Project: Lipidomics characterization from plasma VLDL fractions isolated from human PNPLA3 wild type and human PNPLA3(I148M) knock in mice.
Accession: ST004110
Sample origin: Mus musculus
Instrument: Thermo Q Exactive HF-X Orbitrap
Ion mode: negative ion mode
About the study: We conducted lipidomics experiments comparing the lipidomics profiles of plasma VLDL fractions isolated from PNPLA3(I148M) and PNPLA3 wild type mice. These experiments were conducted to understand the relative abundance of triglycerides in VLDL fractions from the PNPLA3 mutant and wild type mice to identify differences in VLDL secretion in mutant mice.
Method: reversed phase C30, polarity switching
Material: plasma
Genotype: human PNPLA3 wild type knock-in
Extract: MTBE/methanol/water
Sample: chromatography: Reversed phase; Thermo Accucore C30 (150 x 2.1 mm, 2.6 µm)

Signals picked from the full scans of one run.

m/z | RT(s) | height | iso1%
229.0503 | 367 | 7.6e4 | -
346.8600 | 367 | 7.1e4 | -
362.8759 | 368 | 6.8e4 | -
316.0963 | 368 | 6.7e4 | -
248.7296 | 368 | 6.4e4 | -
584.8404 | 368 | 5.8e4 | -
357.9045 | 368 | 5.4e4 | -
236.9298 | 369 | 1.5e5 | -
250.9806 | 369 | 9.8e4 | -
242.1765 | 369 | 8.7e4 | -
285.9094 | 369 | 8.2e4 | -
426.8862 | 369 | 6.5e4 | -
353.9547 | 370 | 5.3e4 | -
347.8760 | 370 | 5.3e4 | -
248.9494 | 371 | 2.2e5 | -
371.1192 | 371 | 8.6e4 | -
582.8814 | 371 | 6.3e4 | -
554.9397 | 371 | 5.2e4 | -
548.8826 | 371 | 5.1e4 | -
249.1172 | 373 | 8.0e4 | -
243.0605 | 373 | 6.9e4 | -
490.8588 | 373 | 6.2e4 | -
212.9789 | 373 | 5.6e4 | -
334.0266 | 373 | 5.3e4 | -
224.8383 | 374 | 7.5e4 | -
227.0281 | 374 | 6.7e4 | -
272.0509 | 374 | 6.0e4 | -
634.8807 | 374 | 5.6e4 | -
508.8936 | 375 | 5.1e4 | -
230.0415 | 377 | 4.9e4 | -
576.8829 | 378 | 6.6e4 | -
262.9896 | 379 | 7.4e4 | -
249.9641 | 380 | 6.5e4 | -
304.9145 | 380 | 6.5e4 | -
494.8720 | 380 | 5.8e4 | -
384.9490 | 380 | 4.4e4 | -
540.9239 | 381 | 5.9e4 | -
572.8218 | 381 | 5.9e4 | -
248.9365 | 382 | 1.3e5 | -
224.8371 | 382 | 9.6e4 | -
470.9132 | 382 | 6.8e4 | -
480.9604 | 382 | 5.5e4 | -
353.9549 | 387 | 9.4e4 | -
362.9412 | 387 | 9.2e4 | -
393.9434 | 387 | 7.3e4 | -
294.9539 | 387 | 7.2e4 | -
414.9851 | 387 | 4.4e4 | -
229.0493 | 387 | 6.4e4 | -
227.0281 | 388 | 8.3e4 | -
383.0796 | 388 | 5.6e4 | -
219.0984 | 389 | 7.0e4 | -
492.8561 | 390 | 6.8e4 | -
490.8582 | 390 | 5.7e4 | -
244.1137 | 391 | 6.7e4 | -
623.8647 | 391 | 6.7e4 | -
554.8738 | 392 | 2.0e5 | -
550.9452 | 392 | 1.5e5 | -
566.8927 | 392 | 6.3e4 | -
472.9117 | 392 | 5.0e4 | -
568.8927 | 393 | 1.7e5 | -
632.8834 | 393 | 1.0e5 | -
576.8819 | 393 | 9.6e4 | -
644.8039 | 393 | 7.7e4 | -
236.9299 | 394 | 1.7e5 | -
224.8367 | 394 | 1.3e5 | -
212.8817 | 394 | 1.2e5 | -
250.9804 | 394 | 1.1e5 | -
456.8979 | 394 | 9.8e4 | -
460.8920 | 394 | 8.5e4 | -
650.8311 | 394 | 8.0e4 | -
247.7957 | 394 | 7.9e4 | -
554.9393 | 394 | 7.5e4 | -
600.9190 | 394 | 7.3e4 | -
552.9423 | 395 | 1.3e5 | -
670.8386 | 395 | 7.2e4 | -
301.5258 | 395 | 6.6e4 | -
369.8783 | 395 | 6.3e4 | -
652.8290 | 395 | 1.7e5 | -
616.8702 | 395 | 1.4e5 | -
598.9220 | 395 | 8.4e4 | -
838.9494 | 395 | 8.4e4 | -
243.0604 | 395 | 8.1e4 | -
248.8266 | 395 | 7.1e4 | -
508.8699 | 395 | 4.3e4 | -
656.8230 | 396 | 2.0e5 | -
658.8202 | 396 | 1.4e5 | -
548.9481 | 396 | 7.3e4 | -
372.1140 | 396 | 6.3e4 | -
343.1240 | 397 | 4.8e4 | -
538.8611 | 398 | 2.0e5 | -
550.8803 | 398 | 1.9e5 | -
690.7843 | 398 | 1.1e5 | -
590.8320 | 398 | 6.5e4 | -
619.8708 | 398 | 6.0e4 | -
393.9434 | 398 | 5.5e4 | -
505.9033 | 398 | 5.3e4 | -
468.9420 | 399 | 2.1e5 | -
224.8326 | 399 | 1.4e5 | -
472.9360 | 399 | 1.3e5 | -
621.8674 | 399 | 8.0e4 | -
573.8910 | 399 | 8.0e4 | -
471.9428 | 399 | 5.9e4 | -
249.9639 | 400 | 9.6e4 | -
285.9089 | 400 | 6.6e4 | -
334.0263 | 400 | 5.5e4 | -
346.9972 | 401 | 1.1e5 | -
226.9656 | 401 | 1.0e5 | -
372.1274 | 401 | 6.7e4 | -
249.0233 | 402 | 1.3e5 | -
506.8722 | 402 | 8.5e4 | -
262.9895 | 402 | 8.1e4 | -
245.9889 | 402 | 5.9e4 | -
576.8148 | 402 | 5.6e4 | -
237.0755 | 402 | 5.3e4 | -
584.8406 | 403 | 8.7e4 | -
353.9550 | 403 | 6.5e4 | -
466.9449 | 404 | 1.1e5 | -
522.9102 | 404 | 8.4e4 | -
384.9485 | 404 | 6.5e4 | -
508.8934 | 405 | 9.5e4 | -
212.9648 | 405 | 7.0e4 | -
470.9392 | 406 | 2.0e5 | -
458.8952 | 406 | 1.3e5 | -
504.8759 | 406 | 7.1e4 | -
474.9071 | 406 | 5.3e4 | -
500.9066 | 407 | 1.4e5 | -
587.9063 | 408 | 9.8e4 | -
244.1138 | 408 | 7.9e4 | -
359.1080 | 408 | 6.9e4 | -
208.0725 | 408 | 6.8e4 | -
566.8921 | 408 | 6.6e4 | -
508.8685 | 408 | 6.2e4 | -
256.9554 | 409 | 7.3e4 | -
472.9113 | 409 | 7.2e4 | -
574.8184 | 409 | 5.4e4 | -
285.9094 | 410 | 6.1e4 | -
736.5860 | 410 | 8.3e4 | -
249.9636 | 411 | 6.0e4 | -
393.9431 | 411 | 5.8e4 | -
540.8573 | 412 | 1.7e5 | -
585.9095 | 412 | 8.8e4 | -
243.0605 | 412 | 8.3e4 | -
279.0096 | 412 | 5.7e4 | -
227.0280 | 412 | 4.5e4 | -
644.8046 | 413 | 7.3e4 | -
542.8533 | 414 | 9.5e4 | -
844.9482 | 414 | 7.9e4 | -
564.8956 | 414 | 6.5e4 | -
325.1844 | 415 | 1.0e5 | -
311.1691 | 415 | 9.7e4 | -
267.0679 | 415 | 6.4e4 | -
249.0100 | 416 | 1.2e5 | -
233.9310 | 417 | 2.0e5 | -
225.8969 | 417 | 1.8e5 | -
236.9297 | 417 | 1.1e5 | -
230.0415 | 417 | 6.2e4 | -
540.8347 | 417 | 6.1e4 | -
372.1277 | 417 | 5.3e4 | -
514.9215 | 418 | 1.2e5 | -
480.9608 | 418 | 8.1e4 | -
249.9638 | 418 | 1.1e5 | -
492.8561 | 418 | 1.0e5 | -
688.7871 | 418 | 9.7e4 | -
505.9036 | 418 | 8.3e4 | -
362.9415 | 418 | 6.3e4 | -
715.6138 | 419 | 4.2e4 | -
248.7298 | 421 | 8.7e4 | -
294.9538 | 421 | 8.2e4 | -
566.8929 | 421 | 7.5e4 | -
367.1353 | 422 | 5.5e4 | -
486.9521 | 423 | 8.7e4 | -
362.8762 | 423 | 6.4e4 | -
574.8192 | 423 | 6.3e4 | -
504.8789 | 423 | 5.3e4 | -
600.9192 | 424 | 8.6e4 | -
244.1139 | 425 | 6.6e4 | -
494.8724 | 425 | 5.2e4 | -
548.8830 | 425 | 9.0e4 | -
692.7813 | 426 | 6.9e4 | -
229.0501 | 427 | 7.6e4 | -
763.6059 | 427 | 7.6e4 | -
572.8219 | 427 | 7.4e4 | -
536.8642 | 428 | 1.6e5 | -
242.1765 | 428 | 9.7e4 | -
250.1597 | 428 | 8.7e4 | -
494.8529 | 428 | 7.8e4 | -
235.9192 | 428 | 7.0e4 | -
467.9484 | 428 | 6.6e4 | -
343.1239 | 428 | 6.2e4 | -
253.1448 | 428 | 5.4e4 | -
474.9074 | 428 | 4.7e4 | -
585.9098 | 429 | 6.8e4 | -
245.9889 | 429 | 6.6e4 | -
588.8352 | 430 | 1.0e5 | -
201.0988 | 430 | 9.5e4 | -
590.8331 | 430 | 7.1e4 | -
299.0980 | 430 | 6.7e4 | -
743.5958 | 431 | 1.2e5 | -
224.8355 | 431 | 1.1e5 | -
456.8981 | 432 | 9.4e4 | -
212.8819 | 433 | 7.0e4 | -
376.0679 | 433 | 6.7e4 | -
248.9376 | 433 | 1.5e5 | -
582.9093 | 433 | 1.4e5 | -
619.8706 | 433 | 7.0e4 | -
301.5262 | 433 | 6.0e4 | -
506.8968 | 434 | 2.0e5 | -
607.8521 | 434 | 6.6e4 | -
393.9433 | 434 | 5.6e4 | -
600.8539 | 434 | 4.9e4 | -
602.8538 | 435 | 1.3e5 | -
249.9639 | 436 | 1.1e5 | -
540.9238 | 436 | 1.0e5 | -
838.9492 | 436 | 7.4e4 | -
575.8882 | 436 | 5.1e4 | -
570.8248 | 436 | 4.5e4 | -
384.9484 | 437 | 7.4e4 | -
571.8934 | 437 | 7.4e4 | -
470.9130 | 437 | 6.9e4 | -
304.9143 | 437 | 5.5e4 | -
212.9649 | 437 | 5.2e4 | -
536.9294 | 438 | 2.1e5 | -
538.9266 | 438 | 1.7e5 | -
586.8379 | 438 | 1.1e5 | -
602.9165 | 438 | 5.8e4 | -
624.8593 | 439 | 1.5e5 | -
668.8419 | 439 | 1.2e5 | -
636.8779 | 439 | 1.0e5 | -
224.8360 | 439 | 9.6e4 | -
670.8391 | 439 | 8.6e4 | -
353.9548 | 439 | 8.2e4 | -
494.8529 | 439 | 6.8e4 | -
471.9433 | 439 | 4.9e4 | -
640.8101 | 440 | 1.7e5 | -
634.8812 | 440 | 1.4e5 | -
598.9223 | 440 | 7.4e4 | -
590.8315 | 440 | 6.7e4 | -
589.9037 | 440 | 4.4e4 | -
735.5829 | 441 | 1.8e5 | -
744.5994 | 441 | 7.0e4 | -
267.0679 | 441 | 6.9e4 | -
610.8428 | 441 | 1.5e5 | -
482.9577 | 441 | 1.5e5 | -
762.6022 | 441 | 1.2e5 | 52
623.8650 | 441 | 6.8e4 | -
484.9550 | 442 | 1.8e5 | -
642.8073 | 442 | 1.5e5 | -
508.8928 | 442 | 1.1e5 | -
334.0265 | 442 | 8.0e4 | -
554.9393 | 442 | 7.9e4 | -
490.8588 | 442 | 7.4e4 | -
530.9345 | 442 | 5.9e4 | -
227.0279 | 442 | 5.7e4 | -
814.6024 | 443 | 1.8e5 | -
576.8826 | 443 | 1.2e5 | -
737.5817 | 443 | 6.5e4 | -
253.1448 | 443 | 5.2e4 | -
248.8263 | 444 | 8.5e4 | -
605.8544 | 444 | 5.2e4 | -
556.8713 | 445 | 1.0e5 | -
256.9554 | 445 | 6.7e4 | -
794.6339 | 445 | 6.0e4 | -
504.8781 | 445 | 5.9e4 | -
650.8323 | 445 | 5.1e4 | -
590.8978 | 446 | 1.2e5 | -
638.8130 | 446 | 1.2e5 | -
584.8411 | 446 | 8.2e4 | -
299.0980 | 446 | 5.9e4 | -
248.8290 | 447 | 1.1e5 | -
247.7956 | 447 | 7.6e4 | -
534.8670 | 447 | 7.5e4 | -
424.8886 | 447 | 6.8e4 | -
414.9851 | 447 | 6.7e4 | -
212.9649 | 447 | 6.1e4 | -
793.6304 | 448 | 1.5e5 | -
219.0983 | 448 | 9.0e4 | -
566.8925 | 448 | 6.1e4 | -
353.9548 | 449 | 8.9e4 | -
655.8292 | 449 | 5.9e4 | -
480.9609 | 450 | 6.0e4 | -
508.8690 | 450 | 5.9e4 | -
840.9467 | 450 | 5.2e4 | -
600.9188 | 451 | 1.1e5 | -
208.0725 | 451 | 8.2e4 | -
325.1843 | 451 | 7.9e4 | -
470.9125 | 451 | 6.4e4 | -
517.9219 | 451 | 5.8e4 | -
362.9416 | 453 | 7.4e4 | -
692.7813 | 453 | 6.2e4 | -
209.1541 | 453 | 5.9e4 | -
414.1244 | 455 | 6.0e4 | -
367.1352 | 455 | 6.0e4 | -
467.9483 | 456 | 5.6e4 | -
838.9495 | 457 | 6.2e4 | -
598.8569 | 457 | 6.1e4 | -
316.9610 | 457 | 5.2e4 | -
564.8951 | 458 | 6.0e4 | -
737.5822 | 458 | 5.2e4 | -
621.8679 | 458 | 8.7e4 | -
793.6299 | 459 | 1.2e5 | -
670.8392 | 459 | 6.9e4 | -
815.6062 | 459 | 6.4e4 | -
267.0680 | 459 | 5.9e4 | -
504.8768 | 459 | 5.5e4 | -
301.5275 | 459 | 5.4e4 | -
532.9314 | 459 | 5.2e4 | -
763.6053 | 460 | 8.1e4 | -
503.9076 | 460 | 5.3e4 | -
470.9126 | 460 | 4.5e4 | -
505.9038 | 460 | 4.4e4 | -
249.1162 | 461 | 1.1e5 | -
443.1512 | 461 | 5.9e4 | -
460.8921 | 461 | 5.6e4 | -
248.9367 | 462 | 1.7e5 | -
317.0966 | 462 | 6.0e4 | -
249.9639 | 463 | 1.2e5 | -
396.8916 | 463 | 6.2e4 | -
540.9241 | 464 | 6.9e4 | -
623.8653 | 464 | 6.5e4 | -
644.8050 | 464 | 6.5e4 | -
334.0266 | 464 | 5.5e4 | -
600.9201 | 465 | 6.0e4 | -
554.9394 | 465 | 5.8e4 | -
294.1793 | 465 | 5.0e4 | -
666.8456 | 465 | 9.5e4 | -
548.8831 | 466 | 6.5e4 | -
294.9539 | 466 | 6.4e4 | -
692.7807 | 466 | 5.1e4 | -
357.0644 | 467 | 9.0e4 | -
229.0082 | 467 | 6.2e4 | -
467.9484 | 467 | 6.1e4 | -
670.8389 | 468 | 5.5e4 | -
249.9639 | 469 | 9.2e4 | -
253.1448 | 469 | 8.1e4 | -
267.0679 | 469 | 6.3e4 | -
237.0757 | 469 | 5.1e4 | -
494.8529 | 470 | 4.8e4 | -
532.9312 | 470 | 4.2e4 | -
224.8303 | 471 | 1.3e5 | -
229.0499 | 471 | 7.9e4 | -
230.0414 | 471 | 7.1e4 | -
339.9045 | 471 | 6.9e4 | -
840.9442 | 471 | 4.9e4 | -
504.8779 | 473 | 4.4e4 | -
250.9806 | 473 | 1.7e5 | -
325.1844 | 473 | 9.6e4 | -
304.9143 | 473 | 6.4e4 | -
607.8523 | 474 | 6.3e4 | -
367.1355 | 476 | 7.1e4 | -
253.1447 | 477 | 8.4e4 | -
317.0965 | 477 | 6.5e4 | -
688.9582 | 477 | 6.3e4 | -
632.8828 | 478 | 7.6e4 | -
294.9538 | 479 | 9.0e4 | -
249.9639 | 479 | 7.9e4 | -
267.0679 | 479 | 6.1e4 | -
249.0099 | 480 | 1.6e5 | -
548.9487 | 480 | 6.4e4 | -
212.9789 | 480 | 9.3e4 | -
514.9215 | 481 | 7.4e4 | -
415.9251 | 481 | 5.6e4 | -
626.8558 | 481 | 4.6e4 | -
224.8339 | 482 | 9.6e4 | -
490.8589 | 482 | 5.8e4 | -
212.9649 | 483 | 7.8e4 | -
556.8705 | 483 | 5.8e4 | -
443.1509 | 484 | 4.9e4 | -
362.9413 | 485 | 7.8e4 | -
582.8823 | 485 | 7.7e4 | -
554.9389 | 486 | 5.7e4 | -
838.9491 | 487 | 7.2e4 | -
280.0898 | 487 | 6.4e4 | -
237.0756 | 487 | 6.1e4 | -
248.8274 | 488 | 1.0e5 | -
229.0082 | 489 | 5.9e4 | -
299.0980 | 490 | 9.0e4 | -
227.0281 | 490 | 6.7e4 | -
304.9145 | 491 | 6.7e4 | -
486.9524 | 491 | 5.5e4 | -
317.0968 | 492 | 6.5e4 | -
369.8786 | 493 | 5.4e4 | -
231.0483 | 494 | 6.6e4 | -
245.9890 | 494 | 5.4e4 | -
249.9640 | 495 | 1.0e5 | -
248.7297 | 495 | 8.8e4 | -
249.2139 | 495 | 6.5e4 | -
588.8347 | 496 | 7.0e4 | -
632.8836 | 496 | 4.5e4 | -
362.9415 | 497 | 7.6e4 | -
247.7955 | 498 | 1.0e5 | -
236.9299 | 498 | 8.5e4 | -
556.8717 | 498 | 5.5e4 | -
737.5819 | 498 | 4.8e4 | -
670.8382 | 499 | 4.5e4 | -
460.8917 | 499 | 4.4e4 | -
224.8330 | 501 | 1.1e5 | -
353.9547 | 501 | 9.9e4 | -
330.1120 | 501 | 8.3e4 | -
621.8671 | 501 | 6.4e4 | -
334.0268 | 501 | 5.4e4 | -
